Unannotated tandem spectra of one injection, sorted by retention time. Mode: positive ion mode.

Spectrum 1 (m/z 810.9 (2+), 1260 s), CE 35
#peak_mz,I(rel)
736.6,1.00
680.5,0.30
679.8,0.29
788.2,0.22
1164.5,0.19
666.2,0.17
722.9,0.13
737.5,0.11
1165.5,0.10
1065.5,0.08
793.2,0.07
1221.6,0.06
801.7,0.05
1066.5,0.05
1222.7,0.04
793.9,0.04
308.3,0.04
727.8,0.04

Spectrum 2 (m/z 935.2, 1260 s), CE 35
#peak_mz,I(rel)
375.1,1.00
309.0,0.96
465.1,0.74
333.2,0.73
802.9,0.36
773.2,0.33
627.3,0.21
921.2,0.21
318.3,0.19
898.4,0.17
345.2,0.17
870.6,0.16
862.7,0.15
332.3,0.14
797.5,0.12
330.0,0.08
758.3,0.08
852.0,0.08

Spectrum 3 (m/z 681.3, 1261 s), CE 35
#peak_mz,I(rel)
667.1,1.00
663.6,0.27
623.3,0.25
639.2,0.23
662.6,0.22
619.7,0.13
583.5,0.11
652.6,0.11
538.7,0.10
624.4,0.10
535.9,0.09
566.4,0.09
653.6,0.09
659.0,0.09
594.9,0.09
495.3,0.08
649.6,0.08
668.5,0.08

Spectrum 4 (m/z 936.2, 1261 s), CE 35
#peak_mz,I(rel)
615.3,1.00
466.4,0.84
821.8,0.84
857.9,0.70
333.1,0.69
736.3,0.64
920.9,0.56
465.6,0.56
345.3,0.54
391.4,0.50
819.7,0.50
675.5,0.49
738.4,0.41
841.3,0.40
538.0,0.37
431.9,0.31
488.2,0.28
309.3,0.27

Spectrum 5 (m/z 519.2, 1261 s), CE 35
#peak_mz,I(rel)
343.5,1.00
251.2,0.83
390.3,0.76
461.2,0.69
501.0,0.67
347.1,0.52
475.1,0.48
408.5,0.46
487.2,0.43
446.5,0.41
355.2,0.38
257.1,0.26
483.3,0.25
339.3,0.21
484.4,0.20
367.2,0.17
233.2,0.16
268.9,0.16

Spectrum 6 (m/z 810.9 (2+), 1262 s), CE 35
#peak_mz,I(rel)
736.3,1.00
680.1,0.89
737.1,0.83
788.1,0.28
722.7,0.26
1164.6,0.25
666.1,0.18
1165.5,0.15
793.3,0.14
1221.6,0.13
1065.5,0.10
727.7,0.10
681.0,0.09
794.1,0.07
1222.6,0.06
1066.6,0.05
666.9,0.05
994.5,0.05

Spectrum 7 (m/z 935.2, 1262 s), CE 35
#peak_mz,I(rel)
465.1,1.00
375.2,0.75
333.3,0.50
332.2,0.24
551.2,0.23
321.4,0.23
309.1,0.22
672.1,0.18
890.7,0.17
705.0,0.13
896.7,0.12
623.3,0.12
735.7,0.12
802.9,0.11
785.0,0.09
447.1,0.09
869.5,0.09
345.1,0.08

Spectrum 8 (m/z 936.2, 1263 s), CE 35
#peak_mz,I(rel)
466.3,1.00
728.9,0.87
333.0,0.49
827.0,0.42
772.3,0.39
376.1,0.36
614.4,0.34
803.7,0.31
310.3,0.31
895.0,0.26
908.6,0.24
507.0,0.22
861.9,0.12
628.2,0.09

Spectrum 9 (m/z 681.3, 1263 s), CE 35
#peak_mz,I(rel)
666.9,1.00
659.0,0.28
454.5,0.23
672.8,0.22
664.4,0.17
519.5,0.16
623.2,0.15
670.7,0.14
624.5,0.13
635.4,0.12
657.8,0.11
366.2,0.10
668.0,0.10
663.5,0.09
654.0,0.09
583.5,0.08
395.2,0.08
645.4,0.07

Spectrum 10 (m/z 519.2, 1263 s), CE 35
#peak_mz,I(rel)
501.3,1.00
390.3,0.90
343.3,0.87
344.4,0.75
323.2,0.42
456.2,0.36
178.2,0.34
232.2,0.30
450.3,0.28
491.4,0.24
339.2,0.21
341.0,0.21
504.1,0.19
172.1,0.16
232.9,0.15
434.6,0.15
372.2,0.14
269.0,0.13

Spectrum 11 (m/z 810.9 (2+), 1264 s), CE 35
#peak_mz,I(rel)
736.4,1.00
737.0,0.82
680.1,0.78
1164.5,0.23
666.2,0.21
793.4,0.18
1165.6,0.15
788.0,0.14
1221.7,0.13
788.7,0.12
1065.4,0.12
722.4,0.10
723.2,0.08
1066.6,0.08
727.6,0.07
1222.6,0.06
801.6,0.05
308.1,0.05

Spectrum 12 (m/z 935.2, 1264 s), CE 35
#peak_mz,I(rel)
916.6,1.00
904.2,0.93
871.7,0.85
375.1,0.78
894.8,0.60
883.8,0.59
885.7,0.58
890.2,0.55
851.3,0.52
793.0,0.51
309.2,0.46
613.2,0.42
333.1,0.42
318.0,0.38
653.2,0.35
741.0,0.30
823.9,0.28
698.1,0.23

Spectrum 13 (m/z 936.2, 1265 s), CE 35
#peak_mz,I(rel)
892.1,1.00
869.5,0.85
918.4,0.56
912.7,0.42
861.3,0.37
737.3,0.27
334.3,0.24
621.4,0.20
730.7,0.19
375.3,0.18
442.3,0.17
864.9,0.13
773.2,0.09
352.2,0.08
465.1,0.07
881.6,0.07
914.5,0.07
695.1,0.07

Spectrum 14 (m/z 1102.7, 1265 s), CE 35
#peak_mz,I(rel)
665.3,1.00
666.3,0.96
1084.6,0.49
648.4,0.31
647.3,0.29
1044.4,0.26
486.2,0.22
485.3,0.16
1083.5,0.10
608.5,0.10
892.5,0.10
339.0,0.09
607.4,0.09
893.5,0.08
487.1,0.07
1074.5,0.07
504.2,0.06
1043.2,0.06

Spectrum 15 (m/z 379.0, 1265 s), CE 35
#peak_mz,I(rel)
311.0,1.00
310.0,0.30

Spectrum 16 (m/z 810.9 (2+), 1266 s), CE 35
#peak_mz,I(rel)
736.6,1.00
680.1,0.45
1164.6,0.17
788.1,0.16
666.1,0.11
793.1,0.09
1165.6,0.08
737.4,0.08
1065.4,0.07
722.4,0.06
1221.6,0.06
723.1,0.06
801.8,0.05
681.0,0.05
1066.6,0.04
728.0,0.04
1222.7,0.04
794.0,0.03

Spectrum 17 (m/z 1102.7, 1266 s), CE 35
#peak_mz,I(rel)
666.4,1.00
665.3,0.99
1084.7,0.49
648.3,0.33
647.4,0.29
485.3,0.24
486.3,0.24
1044.5,0.23
1083.7,0.14
607.3,0.12
892.4,0.12
608.5,0.10
339.3,0.10
1043.5,0.09
989.6,0.07
487.3,0.07
891.5,0.06
971.6,0.06

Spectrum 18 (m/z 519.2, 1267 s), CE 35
#peak_mz,I(rel)
251.2,1.00
501.2,0.33
343.1,0.32
446.2,0.31
325.2,0.27
204.2,0.22
489.0,0.18
281.1,0.17
509.3,0.17
330.5,0.14
204.8,0.13
455.4,0.12
211.4,0.11
307.2,0.10
266.4,0.09
390.1,0.08
487.2,0.08
315.2,0.08

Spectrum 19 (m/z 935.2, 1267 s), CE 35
#peak_mz,I(rel)
891.4,1.00
836.9,0.95
910.3,0.59
907.0,0.59
895.0,0.56
465.3,0.51
450.6,0.46
793.1,0.41
628.4,0.36
825.2,0.33
923.6,0.32
772.5,0.28
902.6,0.24
706.3,0.23
903.6,0.21
914.2,0.20
890.5,0.20
888.6,0.19

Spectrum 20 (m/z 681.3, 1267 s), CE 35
#peak_mz,I(rel)
667.1,1.00
663.3,0.33
672.7,0.16
617.0,0.16
624.3,0.15
549.0,0.14
659.2,0.13
612.2,0.13
648.3,0.12
629.9,0.11
565.5,0.11
629.0,0.11
637.3,0.09
534.1,0.08
596.4,0.07
580.3,0.07
527.5,0.07
566.2,0.07

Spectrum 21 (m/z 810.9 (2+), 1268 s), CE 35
#peak_mz,I(rel)
736.6,1.00
679.8,0.32
680.5,0.28
788.2,0.21
1164.6,0.21
1165.6,0.13
666.1,0.12
737.5,0.11
1065.5,0.09
793.4,0.08
722.5,0.08
1221.6,0.08
727.7,0.06
1222.6,0.05
723.2,0.04
994.5,0.04
1066.4,0.04
1166.5,0.04

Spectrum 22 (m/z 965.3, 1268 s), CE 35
#peak_mz,I(rel)
375.2,1.00
465.2,0.53
339.1,0.42
925.8,0.37
333.1,0.31
946.3,0.15
932.3,0.14
832.9,0.12
913.8,0.12
813.5,0.10
899.4,0.10
447.4,0.10
915.3,0.09
537.4,0.09
663.7,0.09
843.0,0.09
731.2,0.08
947.4,0.08

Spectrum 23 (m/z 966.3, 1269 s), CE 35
#peak_mz,I(rel)
907.9,1.00
948.1,0.98
465.3,0.83
815.6,0.57
334.0,0.56
803.8,0.50
879.0,0.45
897.4,0.41
358.2,0.38
490.1,0.37
720.4,0.34
843.8,0.32
934.4,0.32
852.6,0.29
447.4,0.23
332.4,0.21
420.4,0.21
722.1,0.21

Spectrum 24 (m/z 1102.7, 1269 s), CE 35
#peak_mz,I(rel)
665.3,1.00
666.4,0.94
1084.6,0.53
648.4,0.39
1044.5,0.27
647.4,0.25
485.4,0.23
486.3,0.22
892.5,0.17
1083.8,0.15
607.2,0.11
608.4,0.10
339.1,0.09
1043.6,0.09
989.5,0.08
893.5,0.08
971.6,0.07
487.2,0.07

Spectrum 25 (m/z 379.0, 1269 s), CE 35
#peak_mz,I(rel)
311.0,1.00
310.1,0.38

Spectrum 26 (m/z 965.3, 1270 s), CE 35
#peak_mz,I(rel)
465.1,1.00
339.1,0.72
333.0,0.51
375.2,0.37
332.2,0.32
866.3,0.26
495.0,0.24
821.0,0.21
627.1,0.21
670.9,0.20
501.0,0.18
318.1,0.17
710.7,0.14
331.2,0.13
330.3,0.12
470.8,0.12
315.1,0.12
477.2,0.12

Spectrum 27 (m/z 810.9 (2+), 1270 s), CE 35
#peak_mz,I(rel)
736.6,1.00
680.1,0.47
1164.5,0.17
788.1,0.17
666.0,0.12
737.4,0.11
722.7,0.10
1165.6,0.08
1065.5,0.08
793.6,0.07
680.9,0.06
1221.6,0.06
792.9,0.06
1222.5,0.05
994.4,0.04
308.3,0.03
727.7,0.03
1066.5,0.03

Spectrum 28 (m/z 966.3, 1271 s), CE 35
#peak_mz,I(rel)
897.1,1.00
339.0,0.63
852.8,0.29
472.2,0.29
389.3,0.27
642.3,0.26
502.2,0.23
285.3,0.22
801.1,0.21
887.6,0.21
346.2,0.21
318.2,0.20
641.7,0.13
628.4,0.13
333.1,0.13
880.7,0.13
466.2,0.12
815.7,0.11

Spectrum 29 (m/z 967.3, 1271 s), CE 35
#peak_mz,I(rel)
930.2,1.00
694.7,0.48
922.8,0.46
883.9,0.37
853.5,0.36
467.3,0.33
772.7,0.27
805.4,0.20
382.2,0.20
724.0,0.19
346.0,0.15
815.6,0.15
897.4,0.13
600.9,0.12
705.3,0.11
584.4,0.11
935.1,0.10
655.2,0.09

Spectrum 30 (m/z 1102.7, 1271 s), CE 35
#peak_mz,I(rel)
665.3,1.00
666.4,0.68
647.3,0.30
1084.6,0.27
485.3,0.27
648.4,0.26
1044.4,0.23
486.3,0.18
1083.6,0.17
607.3,0.11
892.5,0.10
1043.6,0.09
970.6,0.08
339.3,0.08
504.3,0.07
971.7,0.06
891.4,0.06
487.4,0.06

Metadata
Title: Comparison of leaf metabolites among spinach varieties 2
